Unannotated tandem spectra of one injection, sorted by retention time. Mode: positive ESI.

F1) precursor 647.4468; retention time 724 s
175.1356 [12]; 233.1780 [13]; 389.2471 [13]; 409.2680 [12]; 424.2736 [16]; 433.2797 [14]; 438.2893 [18]; 446.2839 [13]; 447.2951 [13]; 496.3322 [13]; 496.8394 [13]; 519.3433 [12]; 525.3527 [16]; 540.3607 [18]; 547.3649 [15]; 548.3666 [14]; 576.3832 [12]; 621.4160 [15]; 644.9346 [58]; 645.1844 [100]; 645.4343 [80]; 645.6881 [33]

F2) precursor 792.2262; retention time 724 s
117.0947 [46]; 157.1262 [40]; 175.1362 [38]; 233.1765 [36]; 389.2518 [35]; 409.2662 [34]; 424.2736 [40]; 453.2970 [45]; 467.3094 [32]; 482.3144 [35]; 496.3328 [53]; 511.3385 [46]; 525.3563 [37]; 540.3596 [40]; 563.3723 [32]; 679.4611 [37]; 737.5018 [32]; 744.8471 [77]; 745.1827 [100]; 745.5139 [72]; 767.5145 [47]; 789.2065 [37]

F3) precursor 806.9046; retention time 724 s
99.0854 [73]; 117.0945 [91]; 157.1264 [74]; 175.1366 [83]; 233.1794 [84]; 389.2532 [57]; 409.2719 [57]; 417.2668 [68]; 438.2918 [62]; 446.2867 [81]; 447.2924 [61]; 467.3126 [63]; 475.3065 [58]; 504.3304 [100]; 505.3293 [58]; 525.3523 [59]; 533.3507 [69]; 562.3703 [60]; 621.4158 [68]; 679.4594 [68]; 759.8531 [76]; 795.5491 [61]

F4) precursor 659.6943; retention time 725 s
117.0951 [3]; 402.2605 [3]; 424.2738 [3]; 425.2629 [3]; 433.2757 [3]; 438.2897 [5]; 447.2938 [3]; 453.2950 [3]; 467.3063 [4]; 489.3239 [3]; 496.3295 [5]; 497.3219 [2]; 512.3276 [4]; 525.3479 [3]; 526.3450 [3]; 541.3473 [3]; 554.3723 [3]; 570.3658 [3]; 605.4099 [3]; 628.4172 [3]; 653.4119 [3]; 659.6946 [100]

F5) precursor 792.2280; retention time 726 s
117.0952 [53]; 157.1252 [35]; 175.1359 [50]; 186.1272 [34]; 361.2235 [33]; 395.2574 [38]; 424.2741 [35]; 438.2882 [43]; 453.2949 [58]; 467.3116 [47]; 482.3160 [46]; 496.3283 [40]; 511.3394 [43]; 525.3553 [31]; 540.3606 [43]; 554.3736 [32]; 679.4628 [32]; 737.5042 [40]; 744.8470 [87]; 745.1825 [100]; 745.5148 [64]; 745.8431 [32]

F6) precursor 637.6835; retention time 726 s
99.0850 [6]; 158.9696 [11]; 226.9543 [20]; 380.7458 [5]; 409.2685 [7]; 410.2596 [6]; 438.2961 [8]; 447.2934 [6]; 467.3131 [12]; 496.3322 [7]; 554.3817 [8]; 554.8763 [8]; 583.3915 [7]; 584.3948 [6]; 633.9263 [10]; 634.1733 [40]; 634.4281 [41]; 634.6782 [25]; 634.9329 [8]; 635.1862 [7]; 635.4067 [5]; 637.6822 [100]

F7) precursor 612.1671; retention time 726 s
90.9836 [4]; 117.0980 [4]; 157.1212 [3]; 186.1287 [4]; 216.9217 [4]; 342.2192 [3]; 380.2507 [5]; 389.2499 [4]; 402.8218 [4]; 409.2766 [3]; 438.2893 [7]; 438.7931 [6]; 447.2919 [6]; 467.3135 [3]; 475.8087 [4]; 489.8235 [3]; 496.3248 [5]; 496.8373 [5]; 525.3541 [4]; 583.3995 [3]; 588.3864 [4]; 612.1623 [100]

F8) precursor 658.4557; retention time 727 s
117.0942 [53]; 175.1357 [45]; 363.2017 [45]; 402.2587 [43]; 409.2665 [53]; 431.2863 [47]; 438.2881 [51]; 447.3003 [65]; 454.2818 [42]; 467.3119 [100]; 467.8141 [53]; 475.3087 [47]; 496.3312 [77]; 497.3335 [49]; 518.3439 [44]; 525.3515 [76]; 547.3596 [46]; 554.3654 [47]; 583.3961 [47]; 584.3898 [55]; 656.1909 [46]; 656.4390 [53]

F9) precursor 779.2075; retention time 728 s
99.0856 [4]; 117.0960 [7]; 157.1262 [5]; 175.1367 [5]; 402.2587 [4]; 431.2855 [6]; 433.2833 [4]; 438.2895 [6]; 460.3047 [7]; 467.3105 [6]; 489.3235 [5]; 489.8258 [4]; 496.3332 [5]; 525.3513 [6]; 547.3659 [5]; 554.3765 [4]; 563.3780 [4]; 679.4581 [4]; 737.5010 [5]; 759.5198 [8]; 759.8557 [10]; 779.2064 [100]

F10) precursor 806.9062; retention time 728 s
99.0850 [67]; 115.0803 [67]; 117.0955 [100]; 157.1261 [74]; 175.1369 [75]; 186.1271 [82]; 233.1767 [69]; 409.2684 [53]; 438.2867 [60]; 446.2899 [59]; 447.2961 [69]; 467.3113 [76]; 475.3071 [66]; 496.3336 [61]; 504.3317 [67]; 505.3372 [72]; 533.3543 [49]; 562.3715 [47]; 563.3795 [60]; 621.4191 [60]; 679.4611 [58]; 737.5056 [55]

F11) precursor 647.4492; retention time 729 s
117.0947 [81]; 175.1362 [77]; 380.2483 [62]; 403.2586 [54]; 409.2693 [54]; 424.2711 [50]; 433.2815 [52]; 438.2837 [73]; 453.2995 [54]; 467.3127 [61]; 489.3247 [76]; 496.3326 [92]; 497.3247 [52]; 518.3459 [74]; 519.3342 [76]; 525.3515 [77]; 548.3555 [68]; 554.3736 [52]; 583.3979 [61]; 621.4097 [76]; 645.1837 [100]; 645.4349 [97]

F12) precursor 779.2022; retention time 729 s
99.0849 [4]; 117.0956 [6]; 175.1378 [5]; 233.1779 [4]; 402.2577 [5]; 409.2708 [6]; 431.2834 [6]; 438.2887 [5]; 447.2935 [5]; 460.2998 [5]; 467.3105 [5]; 489.3257 [6]; 496.3331 [5]; 518.3404 [6]; 525.3507 [5]; 547.3643 [4]; 621.4197 [4]; 679.4579 [5]; 737.4982 [4]; 759.5204 [5]; 759.8535 [6]; 779.2034 [100]

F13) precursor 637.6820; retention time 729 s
117.0951 [5]; 226.9544 [5]; 380.2457 [5]; 389.2495 [4]; 409.2667 [7]; 409.7710 [4]; 438.2882 [7]; 439.2783 [6]; 447.2922 [4]; 467.3065 [6]; 496.3307 [6]; 496.8302 [5]; 525.3508 [8]; 540.3549 [4]; 583.3921 [5]; 621.4139 [5]; 634.1769 [11]; 634.4312 [13]; 634.6730 [7]; 634.9243 [4]; 635.4279 [4]; 637.6823 [100]

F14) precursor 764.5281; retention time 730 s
380.2473 [6]; 389.2524 [6]; 409.2697 [7]; 438.2908 [9]; 438.7899 [6]; 447.2921 [6]; 467.3104 [11]; 467.8118 [6]; 496.3304 [11]; 496.8327 [7]; 505.3366 [6]; 525.3521 [8]; 554.3712 [6]; 621.4184 [7]; 679.4584 [6]; 737.4990 [6]; 744.8447 [31]; 745.1805 [31]; 745.5154 [20]; 745.8478 [7]; 760.8611 [7]; 764.5277 [100]

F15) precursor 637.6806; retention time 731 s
99.0849 [5]; 108.0903 [5]; 117.0948 [6]; 157.1269 [5]; 226.9543 [9]; 380.2420 [5]; 395.2561 [5]; 409.2709 [8]; 424.2699 [6]; 438.2876 [8]; 438.7882 [5]; 447.2864 [6]; 467.3080 [7]; 467.8110 [5]; 496.3269 [9]; 525.3497 [6]; 554.3736 [6]; 634.1783 [10]; 634.4319 [15]; 634.6793 [7]; 634.9270 [5]; 637.6811 [100]

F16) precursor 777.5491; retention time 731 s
117.0950 [61]; 157.1266 [95]; 175.1362 [54]; 389.2505 [51]; 402.2618 [58]; 409.2661 [58]; 431.2814 [60]; 433.2774 [57]; 438.2879 [71]; 447.2905 [55]; 460.3048 [62]; 467.3127 [69]; 489.3232 [100]; 496.3299 [69]; 554.3753 [55]; 679.4604 [64]; 737.4991 [58]; 759.5181 [59]; 774.1988 [75]; 774.5305 [97]; 774.8683 [59]; 775.1995 [51]

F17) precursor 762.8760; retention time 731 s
117.0957 [7]; 380.2499 [7]; 389.2487 [6]; 409.2705 [8]; 438.2929 [10]; 447.2959 [7]; 467.3093 [10]; 496.3294 [9]; 525.3522 [9]; 621.4181 [5]; 679.4543 [7]; 737.5023 [7]; 744.8462 [34]; 745.1788 [29]; 745.5151 [19]; 745.8461 [5]; 759.5202 [70]; 759.8559 [100]; 760.1912 [69]; 760.5262 [31]; 760.8554 [15]; 761.1896 [6]

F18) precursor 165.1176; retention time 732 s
66.0398 [9]; 83.0649 [14]; 107.0645 [100]; 124.0917 [70]; 148.0914 [20]; 149.0872 [5]; 163.1023 [9]

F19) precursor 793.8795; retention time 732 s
99.0854 [3]; 117.0958 [4]; 157.1260 [3]; 175.1359 [3]; 395.2542 [3]; 424.2723 [3]; 438.2877 [4]; 447.2951 [2]; 453.2965 [4]; 467.3105 [3]; 467.8127 [3]; 482.3145 [4]; 482.8166 [3]; 496.3310 [4]; 511.3383 [3]; 540.3593 [2]; 569.3769 [3]; 737.5031 [3]; 744.8474 [3]; 745.1814 [6]; 745.5118 [4]; 793.8795 [100]

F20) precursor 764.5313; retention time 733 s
117.0951 [8]; 175.1380 [6]; 380.2480 [8]; 389.2531 [7]; 409.2679 [9]; 438.2911 [9]; 438.7885 [6]; 447.2955 [9]; 467.3127 [10]; 496.3329 [11]; 496.8345 [6]; 525.3561 [7]; 554.3713 [7]; 621.4227 [6]; 737.4981 [7]; 744.8464 [51]; 745.1798 [59]; 745.5165 [46]; 745.8504 [15]; 746.1879 [7]; 760.8596 [11]; 764.5295 [100]

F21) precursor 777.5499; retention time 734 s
108.0901 [55]; 117.0947 [64]; 175.1375 [99]; 375.2339 [46]; 402.2613 [47]; 409.2691 [44]; 431.2829 [54]; 460.3105 [53]; 467.3138 [58]; 489.3180 [58]; 496.3347 [73]; 525.3604 [44]; 547.3623 [59]; 576.3859 [42]; 607.3988 [41]; 723.4846 [44]; 759.5206 [71]; 759.8547 [66]; 774.1991 [84]; 774.5273 [76]; 774.8636 [100]; 775.1924 [44]

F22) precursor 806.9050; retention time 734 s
117.0952 [100]; 175.1365 [94]; 233.1783 [94]; 351.2254 [82]; 380.2501 [60]; 389.2523 [75]; 409.2661 [66]; 417.2699 [65]; 438.2888 [70]; 447.2980 [78]; 463.2839 [83]; 467.3065 [80]; 475.8031 [60]; 504.3330 [87]; 504.8342 [62]; 505.3292 [62]; 511.3354 [73]; 591.3907 [83]; 621.4309 [63]; 679.4524 [83]; 764.5350 [70]; 795.5472 [93]

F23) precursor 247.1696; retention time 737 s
107.0660 [6]; 124.0914 [100]; 125.0932 [11]; 148.0910 [31]; 149.0928 [4]; 165.1180 [12]

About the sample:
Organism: Mus musculus
MS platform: impact
Run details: latitude and longitude as deposited: 32.84 N, 117.26 W; time: day 17 post-infection; material: feces; method: LC-MS C18 positive ESI, maXis Impact; extract: 50% methanol; infection phase: post; treatment: Trypanosoma cruzi infection (CL+Luc); health: Chagas disease (infected)
